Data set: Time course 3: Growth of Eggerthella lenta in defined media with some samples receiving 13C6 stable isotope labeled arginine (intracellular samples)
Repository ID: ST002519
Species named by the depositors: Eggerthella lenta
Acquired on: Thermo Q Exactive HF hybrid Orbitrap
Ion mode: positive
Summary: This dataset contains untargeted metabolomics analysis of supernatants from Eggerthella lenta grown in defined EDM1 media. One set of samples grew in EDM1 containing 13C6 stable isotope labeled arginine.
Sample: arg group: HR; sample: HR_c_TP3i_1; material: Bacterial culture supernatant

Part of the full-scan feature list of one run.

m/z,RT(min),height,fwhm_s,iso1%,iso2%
394.0374,8.61,5.4e4,4,-,-
181.1390,8.61,5.0e4,4,-,-
77.0389,8.61,6.4e5,4,8,-
305.2287,8.61,3.3e5,3,-,-
150.0140,8.61,3.2e5,8,-,-
120.1035,8.61,3.2e5,16,-,-
198.1769,8.61,2.6e5,4,-,-
122.0813,8.61,2.0e5,7,-,-
92.0370,8.61,1.9e5,17,-,-
239.1804,8.61,1.4e5,4,-,-
414.0189,8.61,8.1e4,5,-,-
196.1532,8.61,7.1e4,20,-,-
240.1825,8.61,6.2e4,3,-,-
119.0857,8.61,6.0e4,8,-,-
267.0123,8.61,5.8e4,4,-,-
182.1236,8.61,5.6e4,4,-,-
98.0965,8.61,5.1e4,26,-,-
196.1871,8.61,4.9e4,26,-,-
250.1778,8.61,4.7e4,14,-,-
127.0729,8.61,4.5e4,8,-,-
251.1820,8.61,4.3e4,3,-,-
441.2983,8.61,4.2e4,6,-,-
550.9986,8.61,4.1e4,4,-,-
268.2058,8.62,5.5e5,4,-,-
90.0551,8.62,4.8e5,16,-,-
70.0653,8.62,2.4e5,26,-,-
117.1023,8.62,9.9e4,69,-,-
200.9964,8.62,7.1e4,7,-,-
214.0484,8.62,6.9e4,15,-,-
279.9283,8.62,6.8e4,7,-,-
267.2026,8.62,6.6e4,3,-,-
277.0386,8.62,4.5e4,5,-,-
364.9371,8.62,4.1e4,7,-,-
165.0637,8.62,3.9e4,12,-,-
214.1499,8.63,2.1e5,4,-,-
88.0758,8.63,1.8e5,12,-,-
207.9761,8.63,4.0e4,4,-,-
214.1054,8.66,4.9e5,38,-,-
196.1803,8.66,1.8e5,20,-,-
227.9568,8.66,1.5e5,6,-,-
158.0237,8.66,1.2e5,4,-,-
231.1300,8.66,6.6e4,6,-,-
142.9482,8.67,7.8e4,8,-,-
199.9754,8.67,4.3e4,4,-,-
60.0446,8.68,6.2e5,13,-,-
237.1650,8.68,9.1e4,8,-,-
107.9669,8.68,4.9e4,4,-,-
158.0355,8.68,4.4e4,6,-,-
214.0295,8.69,2.7e5,10,-,-
214.1089,8.69,2.5e5,5,-,-
240.1756,8.69,1.7e5,8,-,-
125.0711,8.69,9.4e4,105,-,-
196.1173,8.69,5.4e4,4,-,-
200.0742,8.69,5.3e4,12,-,-
130.0501,8.71,5.9e5,3,12,-
84.0445,8.71,2.9e5,4,-,-
153.0775,8.71,2.1e5,3,-,-
192.0242,8.71,1.3e5,3,-,-
243.0060,8.71,8.1e4,3,-,-
215.0773,8.71,4.5e4,7,-,-
214.0536,8.72,7.2e4,4,-,-
242.1768,8.73,6.0e5,4,11,-
214.0707,8.73,4.0e5,5,-,-
214.1468,8.73,3.2e5,13,-,-
226.0871,8.73,1.9e5,3,-,-
183.9889,8.73,4.7e4,8,-,-
305.2287,8.74,3.4e5,3,-,-
214.1499,8.74,2.7e5,9,-,-
88.0758,8.74,2.2e5,8,-,-
214.1190,8.75,1.1e5,10,-,-
416.1517,8.75,8.4e4,5,-,-
158.0811,8.75,4.7e4,14,-,-
619.2505,8.75,4.5e4,4,-,-
160.0800,8.76,6.4e5,4,-,-
214.1120,8.76,2.2e5,5,-,-
166.0937,8.76,2.1e5,4,-,-
113.0711,8.76,1.3e5,6,-,-
90.0736,8.76,8.4e4,3,-,-
365.2438,8.76,7.8e4,3,-,-
182.8157,8.76,5.9e4,4,-,-
181.4348,8.76,5.7e4,4,-,-
136.0217,8.76,5.1e4,48,-,-
357.2191,8.77,5.9e5,4,-,-
121.0875,8.77,5.5e5,4,-,-
74.0786,8.77,5.4e5,5,-,-
138.1141,8.77,3.7e5,4,-,-
180.1167,8.77,3.1e5,5,-,-
119.0718,8.77,3.1e5,4,-,-
358.2225,8.77,2.8e5,4,-,-
417.1587,8.77,2.6e5,5,-,-
135.1144,8.77,2.1e5,5,-,-
214.0602,8.77,1.7e5,6,-,-
117.0845,8.77,1.6e5,5,-,-
214.1428,8.77,1.5e5,5,-,-
364.2355,8.77,1.3e5,3,-,-
598.2747,8.77,1.2e5,4,-,-
147.0862,8.77,1.2e5,4,-,-
163.0900,8.77,1.1e5,4,-,-
380.2045,8.77,1.0e5,4,-,-
222.0775,8.77,8.6e4,5,-,-
